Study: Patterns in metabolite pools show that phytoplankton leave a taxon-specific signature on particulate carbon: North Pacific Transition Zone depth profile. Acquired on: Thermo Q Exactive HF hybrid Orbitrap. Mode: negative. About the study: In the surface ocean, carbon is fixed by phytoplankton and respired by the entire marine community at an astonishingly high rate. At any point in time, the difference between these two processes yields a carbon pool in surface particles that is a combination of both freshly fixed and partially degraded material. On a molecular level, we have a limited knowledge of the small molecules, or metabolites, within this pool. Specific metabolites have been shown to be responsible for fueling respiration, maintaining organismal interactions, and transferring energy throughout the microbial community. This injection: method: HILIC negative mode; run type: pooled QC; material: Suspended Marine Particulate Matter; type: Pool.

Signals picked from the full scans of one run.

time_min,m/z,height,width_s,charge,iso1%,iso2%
3.34,428.838,2.4e5,30,-,-,-
3.34,347.887,2.1e5,6,-,-,-
3.35,426.839,3.0e5,15,-,-,-
3.35,238.109,1.6e5,13,-,-,-
3.37,348.870,1.9e5,13,-,-,-
3.37,130.930,1.4e5,59,-,-,-
3.37,95.979,1.2e5,6,-,-,-
3.40,61.009,1.5e5,15,-,-,-
3.40,72.992,1.4e5,23,-,-,-
3.40,127.896,1.1e5,13,-,-,-
3.40,268.925,1.1e5,7,-,-,-
3.41,61.005,1.4e5,11,-,-,-
3.41,139.006,8.5e4,6,-,-,-
3.43,81.045,1.0e5,10,-,-,-
3.44,60.980,1.9e5,7,-,-,-
3.44,112.985,1.4e5,11,-,-,-
3.46,249.970,1.6e5,17,-,-,-
3.46,227.202,1.4e5,23,-,-,-
3.46,158.008,1.2e5,11,-,-,-
3.46,377.143,1.1e5,7,-,-,-
3.54,158.911,1.9e5,93,-,-,-
3.54,196.910,1.8e5,11,-,-,-
3.54,160.911,1.2e5,11,-,-,-
3.55,61.027,3.5e5,31,-,-,-
3.57,61.010,2.0e5,8,-,-,-
3.60,105.045,2.7e5,8,-,-,-
3.60,171.066,2.1e5,63,-,-,-
3.60,157.050,1.9e5,28,-,-,-
3.60,88.003,1.4e5,15,-,-,-
3.61,227.567,2.2e5,13,-,-,-
3.61,64.000,1.6e5,20,-,-,-
3.61,81.045,1.2e5,5,-,-,-
3.61,213.073,1.2e5,23,-,-,-
3.63,60.957,4.1e5,63,-,-,-
3.63,89.023,1.8e5,101,-,-,-
3.64,61.027,3.5e5,11,-,-,-
3.64,336.328,9.2e4,12,-,-,-
3.67,109.040,4.5e5,10,-,-,-
3.67,123.055,1.7e5,33,-,-,-
3.67,256.086,1.6e5,27,-,-,-
3.67,145.983,7.8e4,13,-,-,-
3.69,114.019,1.4e5,8,-,-,-
3.70,205.867,1.3e5,6,-,-,-
3.70,238.109,1.2e5,26,-,-,-
3.72,60.980,2.5e5,15,-,-,-
3.72,169.069,2.0e5,7,-,-,-
3.75,137.035,3.8e5,30,-,-,-
3.75,60.974,1.8e5,44,-,-,-
3.75,249.970,1.4e5,24,-,-,-
3.75,377.984,1.3e5,29,-,-,-
3.75,111.019,1.2e5,7,-,-,-
3.77,227.570,2.4e5,20,-,-,-
3.78,137.940,8.6e4,12,-,-,-
3.81,60.957,2.8e5,15,-,-,-
3.81,110.035,1.0e5,10,-,-,-
3.83,170.996,3.4e5,61,-,-,-
3.84,214.833,1.2e5,17,-,-,-
3.87,124.051,2.2e5,8,-,-,-
3.89,100.039,1.4e5,12,-,-,-
3.90,93.045,1.7e5,37,-,-,-
3.92,72.992,1.5e5,13,-,-,-
3.94,99.044,8.6e4,7,-,-,-
3.95,104.042,8.8e4,9,-,-,-
3.98,84.990,9.9e4,11,-,-,-
3.98,151.039,9.8e4,21,-,-,-
4.04,61.027,3.5e5,27,-,-,-
4.04,81.045,1.8e5,22,-,-,-
4.07,61.003,3.1e5,18,-,-,-
4.07,167.053,1.4e5,6,-,-,-
4.07,92.024,1.1e5,6,-,-,-
4.09,61.004,2.3e5,7,-,-,-
4.09,227.202,1.1e5,7,-,-,-
4.12,61.008,2.0e5,30,-,-,-
4.14,256.086,1.5e5,10,-,-,-
4.14,61.037,1.4e5,38,-,-,-
4.15,238.109,1.9e5,32,-,-,-
4.17,249.970,1.4e5,60,-,-,-
4.20,110.975,1.7e5,10,-,-,-
4.20,76.969,1.5e5,17,-,-,-
4.23,157.015,1.9e5,41,-,-,-
4.23,377.983,1.4e5,24,-,-,-
4.23,79.956,1.1e5,9,-,-,-
4.24,129.055,1.7e5,80,-,-,-
4.26,160.911,1.6e5,85,-,-,-
4.26,100.039,1.5e5,14,-,-,-
4.26,112.985,1.4e5,45,-,-,-
4.27,61.010,1.7e5,6,-,-,-
4.29,227.566,2.2e5,15,-,-,-
4.29,88.003,1.7e5,62,-,-,-
4.30,60.980,2.5e5,29,-,-,-
4.30,78.918,1.8e5,38,-,-,-
4.30,127.897,8.6e4,7,-,-,-
4.32,216.830,1.4e5,16,-,-,-
4.32,104.042,1.2e5,5,-,-,-
4.36,428.837,2.7e5,15,-,-,-
4.36,199.170,1.3e5,8,-,-,-
4.38,82.029,2.7e5,11,-,-,-
4.38,148.051,1.7e5,15,-,-,-
4.38,92.024,1.6e5,10,-,-,-
4.39,205.867,4.3e5,35,-,-,-
4.39,114.019,1.4e5,31,-,-,-
4.43,61.036,3.9e5,50,-,-,-
4.43,214.833,3.3e5,26,-,-,-
4.44,123.055,1.7e5,15,-,-,-
4.47,109.040,4.2e5,17,-,-,-
4.47,61.037,1.3e5,5,-,-,-
4.47,134.035,1.2e5,5,-,-,-
4.49,101.035,2.1e5,37,-,-,-
4.50,426.839,3.1e5,30,-,-,-
4.50,115.939,1.3e5,26,-,-,-
4.53,100.039,1.3e5,13,-,-,-
4.55,61.027,3.8e5,7,-,-,-
4.55,60.978,2.4e5,23,-,-,-
4.55,61.004,2.3e5,22,-,-,-
4.56,129.091,1.9e5,73,-,-,-
4.56,256.086,1.4e5,30,-,-,-
4.58,61.017,4.0e5,10,-,-,-
4.58,61.009,2.1e5,55,-,-,-
4.58,138.019,1.5e5,92,-,-,-
4.58,112.985,9.3e4,6,-,-,-
4.59,212.835,3.1e5,34,-,-,-
4.59,199.170,1.1e5,5,-,-,-
4.61,117.018,1.5e5,38,-,-,-
4.64,60.974,2.2e5,25,-,-,-
4.64,61.004,1.9e5,6,-,-,-
4.64,227.569,1.7e5,6,-,-,-
4.64,95.979,1.1e5,13,-,-,-
4.65,143.071,1.2e5,13,-,-,-
4.67,377.143,1.1e5,13,-,-,-
4.72,76.969,1.3e5,8,-,-,-
4.72,216.830,1.1e5,16,-,-,-
4.73,348.870,1.7e5,58,-,-,-
4.73,129.055,1.7e5,44,-,-,-
4.73,130.930,1.5e5,35,-,-,-
4.75,61.037,1.8e5,16,-,-,-
4.75,167.053,1.1e5,8,-,-,-
4.78,134.046,3.7e5,26,-,-,-
4.81,82.029,2.2e5,13,-,-,-
4.81,158.008,1.4e5,18,-,-,-
4.81,81.045,1.4e5,9,-,-,-
4.82,61.027,3.6e5,37,-,-,-
4.82,107.035,3.5e5,11,-,-,-
4.82,91.029,1.9e5,14,-,-,-
4.84,125.899,2.4e5,19,-,-,-
4.84,123.055,2.3e5,6,-,-,-
4.84,104.042,1.5e5,9,-,-,-
4.84,145.051,1.5e5,7,-,-,-
4.84,137.940,1.5e5,30,-,-,-
4.84,114.019,1.3e5,12,-,-,-
4.85,199.170,7.6e4,7,-,-,-
4.87,238.109,1.8e5,43,-,-,-
4.87,132.056,1.8e5,7,-,-,-
4.88,60.957,3.1e5,8,-,-,-
4.90,213.073,1.1e5,9,-,-,-
4.91,171.066,1.3e5,14,-,-,-
4.94,130.930,1.3e5,23,-,-,-
4.94,377.984,1.0e5,6,-,-,-
4.99,100.039,1.7e5,52,-,-,-
4.99,124.001,1.3e5,45,-,-,-
5.02,60.975,2.0e5,41,-,-,-
5.04,184.007,1.1e5,10,-,-,-
5.05,60.957,3.5e5,39,-,-,-
5.05,256.087,1.3e5,17,-,-,-
5.05,76.969,1.2e5,6,-,-,-
5.07,61.017,4.7e5,12,-,-,-
5.07,61.004,1.8e5,6,-,-,-
5.07,95.979,1.4e5,17,-,-,-
5.07,96.976,9.3e4,6,-,-,-
5.08,61.009,2.3e5,26,-,-,-
5.08,78.918,1.7e5,22,-,-,-
5.10,158.911,1.5e5,30,-,-,-
5.10,158.008,1.0e5,6,-,-,-
5.11,227.568,2.2e5,22,-,-,-
5.11,60.974,2.1e5,38,-,-,-
5.14,132.056,2.9e5,8,-,-,-
5.14,154.087,1.6e5,84,-,-,-
5.17,64.000,1.2e5,5,-,-,-
5.20,107.035,4.4e5,13,-,-,-
5.20,91.029,2.6e5,10,-,-,-
5.20,74.993,1.4e5,8,-,-,-
5.20,134.035,1.1e5,6,-,-,-
5.22,171.066,1.2e5,11,-,-,-
5.23,316.740,3.3e5,6,-,-,-
5.23,76.969,1.3e5,6,-,-,-
5.23,249.971,1.1e5,13,-,-,-
5.25,72.992,1.5e5,23,-,-,-
5.25,157.050,1.2e5,8,-,-,-
5.25,377.143,1.2e5,6,-,-,-
5.27,217.836,3.0e5,12,-,-,-
5.27,360.716,1.7e5,7,-,-,-
5.27,81.045,1.1e5,10,-,-,-
5.28,438.808,1.8e5,11,-,-,-
5.30,110.024,1.4e5,6,-,-,-
5.33,88.003,1.2e5,15,-,-,-
5.36,138.019,1.5e5,146,-,-,-
5.36,117.018,1.3e5,34,-,-,-
5.39,137.940,1.3e5,16,-,-,-
5.40,146.965,4.0e5,13,-,-,-
5.42,249.970,1.3e5,8,-,-,-
5.43,91.029,4.5e5,5,-,-,-
